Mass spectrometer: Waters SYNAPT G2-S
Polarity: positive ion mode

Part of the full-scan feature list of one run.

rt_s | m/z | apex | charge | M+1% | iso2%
598 | 381.274 | 3.0e3 | - | - | -
598 | 397.249 | 2.0e3 | - | - | -
598 | 121.101 | 1.8e3 | - | - | -
598 | 118.065 | 1.5e3 | - | - | -
598 | 287.022 | 1.4e3 | - | - | -
598 | 145.101 | 1.4e3 | - | - | -
598 | 423.269 | 1.3e3 | - | - | -
598 | 383.275 | 1.2e3 | - | - | -
598 | 261.130 | 8.9e2 | - | - | -
598 | 467.275 | 8.1e2 | - | - | -
598 | 178.122 | 6.0e2 | - | - | -
598 | 104.070 | 4.6e2 | - | - | -
598 | 100.075 | 4.5e2 | - | - | -
602 | 250.177 | 4.0e4 | 1 | 15 | -
602 | 266.172 | 2.5e4 | - | - | -
602 | 362.301 | 2.2e4 | 1 | 22 | -
602 | 237.148 | 1.8e4 | - | - | -
602 | 325.270 | 1.6e4 | 1 | 17 | -
602 | 175.148 | 7.9e3 | - | - | -
602 | 431.382 | 6.4e3 | - | - | -
602 | 181.158 | 5.5e3 | - | - | -
602 | 378.276 | 3.0e3 | - | - | -
602 | 149.132 | 2.0e3 | - | - | -
602 | 109.101 | 1.9e3 | - | - | -
602 | 451.300 | 1.8e3 | - | - | -
602 | 239.147 | 1.8e3 | - | - | -
602 | 264.025 | 1.7e3 | - | - | -
602 | 119.085 | 1.2e3 | - | - | -
602 | 135.117 | 1.2e3 | - | - | -
602 | 192.136 | 7.7e2 | - | - | -
602 | 114.091 | 7.6e2 | - | - | -
605 | 474.311 | 3.8e3 | - | - | -
605 | 519.366 | 1.8e3 | - | - | -
605 | 233.078 | 1.3e3 | - | - | -
605 | 316.761 | 9.2e2 | - | - | -
605 | 565.311 | 7.6e2 | - | - | -
605 | 268.849 | 7.2e2 | - | - | -
605 | 549.335 | 6.3e2 | - | - | -
605 | 151.123 | 5.4e2 | - | - | -
610 | 369.296 | 1.1e4 | 1 | 26 | -
610 | 413.322 | 5.5e3 | 1 | 21 | -
610 | 385.270 | 2.7e3 | - | - | -
610 | 391.340 | 2.7e3 | - | - | -
610 | 457.347 | 1.8e3 | - | - | -
610 | 216.836 | 1.3e3 | - | - | -
610 | 384.749 | 5.8e2 | - | - | -
610 | 347.130 | 4.5e2 | - | - | -
613 | 249.184 | 5.2e3 | - | - | -
613 | 465.316 | 2.6e3 | 1 | 33 | -
613 | 173.078 | 2.2e3 | - | - | -
613 | 176.118 | 2.1e3 | - | - | -
613 | 236.167 | 1.3e3 | - | - | -
613 | 405.171 | 9.2e2 | - | - | -
613 | 579.325 | 7.0e2 | - | - | -
613 | 398.237 | 5.0e2 | - | - | -
613 | 442.300 | 4.6e2 | - | - | -
613 | 572.287 | 4.1e2 | - | - | -
618 | 139.123 | 2.7e3 | - | - | -
618 | 411.307 | 2.5e3 | - | - | -
618 | 363.250 | 2.1e3 | - | - | -
618 | 283.262 | 2.1e3 | - | - | -
618 | 481.291 | 1.4e3 | - | - | -
618 | 593.342 | 1.1e3 | - | - | -
618 | 429.245 | 6.7e2 | - | - | -
618 | 338.342 | 6.5e2 | - | - | -
618 | 832.687 | 6.4e2 | - | - | -
618 | 312.164 | 6.0e2 | - | - | -
618 | 465.172 | 4.4e2 | - | - | -
622 | 111.092 | 1.5e3 | - | - | -
622 | 213.110 | 8.0e2 | - | - | -
622 | 229.068 | 6.5e2 | - | - | -
626 | 284.294 | 3.6e4 | - | - | -
626 | 383.311 | 3.7e3 | - | - | -
626 | 339.286 | 2.7e3 | - | - | -
626 | 237.025 | 9.2e2 | - | - | -
626 | 201.073 | 8.6e2 | - | - | -
626 | 479.331 | 8.4e2 | - | - | -
626 | 331.208 | 6.6e2 | - | - | -
626 | 215.088 | 5.3e2 | - | - | -
626 | 180.113 | 4.8e2 | - | - | -
626 | 154.097 | 4.1e2 | - | - | -
630 | 310.309 | 1.2e4 | - | - | -
630 | 601.434 | 3.7e3 | - | - | -
630 | 423.321 | 1.7e3 | - | - | -
630 | 645.463 | 1.6e3 | - | - | -
630 | 579.923 | 1.0e3 | - | - | -
630 | 332.736 | 4.2e2 | - | - | -
634 | 495.306 | 6.3e2 | - | - | -
634 | 135.092 | 5.6e2 | - | - | -
638 | 153.139 | 1.2e3 | - | - | -
638 | 155.154 | 7.4e2 | - | - | -
638 | 167.080 | 4.2e2 | - | - | -
642 | 413.264 | 8.9e3 | 1 | 26 | 6
642 | 429.238 | 5.3e3 | 1 | 27 | -
642 | 521.878 | 1.6e3 | - | - | -
642 | 519.402 | 1.5e3 | - | - | -
642 | 167.092 | 4.4e2 | - | - | -
647 | 393.296 | 1.4e4 | - | - | -
647 | 441.352 | 7.7e3 | - | - | -
647 | 529.404 | 4.5e3 | - | - | -
647 | 397.327 | 3.0e3 | - | - | -
647 | 613.476 | 1.8e3 | - | - | -
647 | 629.450 | 1.5e3 | - | - | -
647 | 130.065 | 5.6e2 | - | - | -
647 | 332.327 | 4.9e2 | - | - | -
650 | 511.394 | 1.5e3 | - | - | -
650 | 621.373 | 1.1e3 | - | - | -
650 | 402.354 | 4.6e2 | - | - | -
650 | 247.166 | 4.6e2 | - | - | -
650 | 217.144 | 4.1e2 | - | - | -
655 | 245.099 | 1.0e3 | - | - | -
655 | 153.102 | 6.8e2 | - | - | -
655 | 369.298 | 4.2e2 | - | - | -
655 | 358.367 | 4.2e2 | - | - | -
658 | 610.181 | 2.9e4 | 1 | 59 | 42
658 | 655.466 | 2.3e4 | 1 | 43 | 19
658 | 639.492 | 1.9e4 | 1 | 45 | -
658 | 599.501 | 6.2e3 | 1 | 48 | -
658 | 617.511 | 6.0e3 | 1 | 53 | -
658 | 634.537 | 4.6e3 | - | - | -
658 | 355.069 | 2.4e3 | - | - | -
658 | 848.666 | 5.9e2 | - | - | -
658 | 190.109 | 5.3e2 | - | - | -
658 | 271.188 | 5.3e2 | - | - | -
658 | 832.690 | 5.1e2 | - | - | -
658 | 187.095 | 5.1e2 | - | - | -
658 | 398.242 | 4.9e2 | - | - | -
662 | 338.340 | 4.2e4 | - | - | -
662 | 257.135 | 7.7e2 | - | - | -
662 | 167.154 | 7.0e2 | - | - | -
662 | 139.098 | 6.3e2 | - | - | -
662 | 303.104 | 6.2e2 | - | - | -
662 | 167.118 | 4.3e2 | - | - | -
662 | 616.316 | 4.1e2 | - | - | -
667 | 419.312 | 1.1e3 | - | - | -
667 | 139.087 | 6.0e2 | - | - | -
667 | 659.527 | 5.3e2 | - | - | -
667 | 532.293 | 4.8e2 | - | - | -
670 | 312.325 | 2.3e4 | - | - | -
670 | 441.296 | 1.0e4 | 1 | 31 | -
670 | 457.269 | 8.1e3 | 1 | 28 | -
670 | 577.445 | 2.2e3 | - | - | -
670 | 230.141 | 1.2e3 | - | - | -
670 | 275.164 | 4.9e2 | - | - | -
670 | 174.090 | 4.2e2 | - | - | -
675 | 629.452 | 4.3e3 | - | - | -
675 | 613.477 | 2.5e3 | 1 | 36 | -
675 | 659.476 | 1.4e3 | - | - | -
675 | 536.406 | 8.3e2 | - | - | -
675 | 215.089 | 4.4e2 | - | - | -
678 | 190.133 | 5.1e2 | - | - | -
678 | 218.108 | 4.7e2 | - | - | -
678 | 161.107 | 4.5e2 | - | - | -
683 | 505.388 | 2.5e3 | - | - | -
687 | 655.467 | 3.8e4 | 1 | 42 | 16
687 | 639.493 | 2.3e4 | 1 | 45 | -
687 | 634.537 | 1.3e4 | 1 | 49 | 10
687 | 617.511 | 7.1e3 | 1 | 41 | -
687 | 337.273 | 3.3e3 | - | - | -
687 | 606.466 | 2.0e3 | - | - | -
687 | 608.943 | 1.6e3 | - | - | -
687 | 707.484 | 7.4e2 | - | - | -
687 | 493.350 | 5.8e2 | - | - | -
687 | 194.128 | 5.4e2 | - | - | -
690 | 663.451 | 2.4e4 | 1 | 44 | 9
690 | 708.508 | 1.5e4 | 1 | 47 | -
690 | 701.407 | 1.4e4 | 1 | 45 | -
690 | 685.433 | 1.3e4 | 1 | 42 | -
690 | 607.388 | 3.1e3 | - | - | -
690 | 705.486 | 6.3e2 | - | - | -
690 | 733.532 | 4.8e2 | - | - | -
695 | 471.285 | 6.5e2 | - | - | -
699 | 829.524 | 8.8e3 | - | - | -
699 | 824.569 | 7.2e3 | - | - | -
699 | 845.498 | 5.0e3 | - | - | -
699 | 675.509 | 5.2e2 | - | - | -
703 | 635.486 | 2.2e3 | 2 | 57 | -
703 | 283.174 | 5.7e2 | - | - | -
703 | 179.118 | 5.1e2 | - | - | -
703 | 257.139 | 5.0e2 | - | - | -
703 | 245.138 | 4.1e2 | - | - | -
703 | 237.170 | 4.1e2 | - | - | -
707 | 485.300 | 1.6e3 | 1 | 42 | -
707 | 637.963 | 1.1e3 | - | - | -
707 | 152.118 | 7.8e2 | - | - | -
707 | 659.533 | 5.1e2 | - | - | -
712 | 469.326 | 1.5e3 | - | - | -
715 | 113.071 | 5.1e2 | - | - | -
715 | 267.145 | 4.9e2 | - | - | -
715 | 133.076 | 4.9e2 | - | - | -
715 | 311.170 | 4.6e2 | - | - | -
719 | 140.081 | 4.4e2 | - | - | -
727 | 664.508 | 1.3e3 | 2 | 115 | -
727 | 666.986 | 1.0e3 | 2 | 84 | -
727 | 574.304 | 4.6e2 | - | - | -
732 | 838.586 | 2.5e3 | - | - | -
732 | 399.247 | 6.4e2 | - | - | -
740 | 799.174 | 6.0e2 | - | - | -
744 | 774.248 | 4.4e3 | 1 | 63 | 45
744 | 795.179 | 4.1e3 | 1 | 69 | 59
